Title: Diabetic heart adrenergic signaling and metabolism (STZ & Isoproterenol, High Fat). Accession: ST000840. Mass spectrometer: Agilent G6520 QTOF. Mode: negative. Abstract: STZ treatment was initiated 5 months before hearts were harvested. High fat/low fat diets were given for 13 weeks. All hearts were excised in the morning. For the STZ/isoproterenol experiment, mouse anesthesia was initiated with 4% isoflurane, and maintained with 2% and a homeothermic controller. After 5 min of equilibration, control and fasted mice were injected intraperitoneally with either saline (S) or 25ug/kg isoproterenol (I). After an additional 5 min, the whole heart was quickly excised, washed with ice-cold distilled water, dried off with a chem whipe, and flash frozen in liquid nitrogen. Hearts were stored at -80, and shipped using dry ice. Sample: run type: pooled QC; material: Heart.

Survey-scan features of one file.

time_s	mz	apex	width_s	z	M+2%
1633	828.966	1.7e3	251	1	-
1633	309.162	1.6e3	7	-	-
1633	353.188	1.2e3	9	-	-
1633	693.953	1.1e3	95	-	-
1634	279.155	1.4e3	10	-	-
1634	383.054	1.1e3	14	-	-
1634	523.087	9.9e2	20	-	-
1634	284.254	9.0e2	6	-	-
1634	473.262	8.8e2	7	-	-
1635	227.192	3.9e3	9	1	-
1635	557.439	1.3e3	28	1	-
1635	565.045	8.9e2	25	-	-
1636	467.113	2.3e3	16	1	-
1636	699.302	1.4e3	9	-	-
1636	297.141	1.3e3	9	-	-
1637	253.209	1.3e3	16	-	-
1638	311.157	3.9e3	11	1	-
1638	522.093	1.8e3	23	-	-
1638	329.237	1.3e3	15	-	-
1638	176.038	1.1e3	58	-	-
1639	327.222	3.0e3	11	1	-
1639	241.208	2.8e3	9	-	-
1639	303.221	2.2e3	9	1	-
1639	272.873	1.6e3	54	-	-
1639	461.258	1.3e3	10	-	-
1639	312.899	1.3e3	15	-	-
1640	349.197	9.0e2	9	-	-
1641	360.110	1.2e3	11	-	-
1642	359.106	2.8e3	15	-	-
1642	337.192	1.4e3	10	-	-
1642	569.082	1.0e3	16	-	-
1643	307.184	1.7e3	6	-	-
1643	257.915	1.5e3	55	-	-
1644	599.298	1.6e3	18	-	-
1644	461.250	1.4e3	4	-	-
1644	134.887	1.2e3	60	-	-
1644	381.218	9.9e2	8	-	-
1644	463.108	9.0e2	15	-	-
1644	488.068	8.6e2	12	-	-
1645	539.125	9.7e2	19	1	-
1646	579.061	2.6e3	14	1	47
1646	351.207	9.5e2	7	-	-
1646	463.102	9.0e2	17	-	-
1647	339.188	1.9e3	10	-	-
1647	427.123	1.9e3	14	1	-
1647	524.267	1.9e3	15	1	-
1647	485.069	1.8e3	18	-	-
1647	321.199	1.6e3	9	-	-
1647	311.102	8.5e2	9	-	-
1648	487.066	1.8e3	6	-	-
1648	395.237	1.4e3	13	-	-
1649	461.243	2.1e3	16	-	-
1649	593.112	1.4e3	16	-	-
1649	517.129	9.9e2	11	1	-
1650	311.158	1.2e3	50	-	-
1652	393.230	2.8e3	16	1	-
1652	269.237	1.7e3	13	-	-
1652	556.311	1.2e3	14	1	-
1653	293.169	1.7e3	52	-	-
1653	419.243	1.0e3	15	-	-
1653	561.467	9.1e2	10	-	-
1654	194.900	3.4e3	50	-	-
1654	559.456	2.4e3	42	-	-
1654	461.737	8.8e2	21	-	-
1655	234.912	1.3e3	10	-	-
1656	938.973	1.1e3	240	-	-
1656	289.050	9.7e2	13	-	-
1657	747.475	1.5e3	10	-	-
1657	241.206	8.7e2	52	-	-
1657	465.272	8.5e2	8	-	-
1658	289.048	1.2e3	27	-	-
1658	480.954	8.6e2	88	-	-
1659	623.331	3.9e3	20	1	18
1659	560.459	1.0e3	42	-	-
1659	466.114	8.9e2	6	-	-
1661	325.017	1.1e3	24	-	-
1663	210.920	1.3e3	11	-	-
1663	649.344	1.1e3	21	1	-
1663	330.907	8.2e2	18	-	-
1667	437.256	1.2e3	7	-	-
1669	561.470	1.7e3	41	-	-
1670	479.160	3.5e3	18	1	31
1670	325.172	1.5e3	46	-	-
1671	171.126	8.6e2	8	-	-
1672	833.557	1.3e3	22	-	-
1672	325.016	8.4e2	6	-	-
1673	792.534	9.3e2	32	-	-
1673	562.475	8.4e2	40	-	-
1674	713.166	4.1e3	16	1	62
1674	584.340	1.1e3	14	1	-
1676	716.167	1.1e3	19	1	-
1679	959.958	1.2e3	6	-	-
1679	804.538	9.6e2	4	-	-
1679	176.888	8.4e2	17	-	-
1680	421.216	3.6e3	53	-	-
1680	280.225	1.4e3	148	-	-
1680	765.503	8.6e2	20	-	-
1682	480.292	1.6e3	24	1	-
1683	579.121	8.9e2	27	-	-
1684	577.118	1.3e3	21	-	-
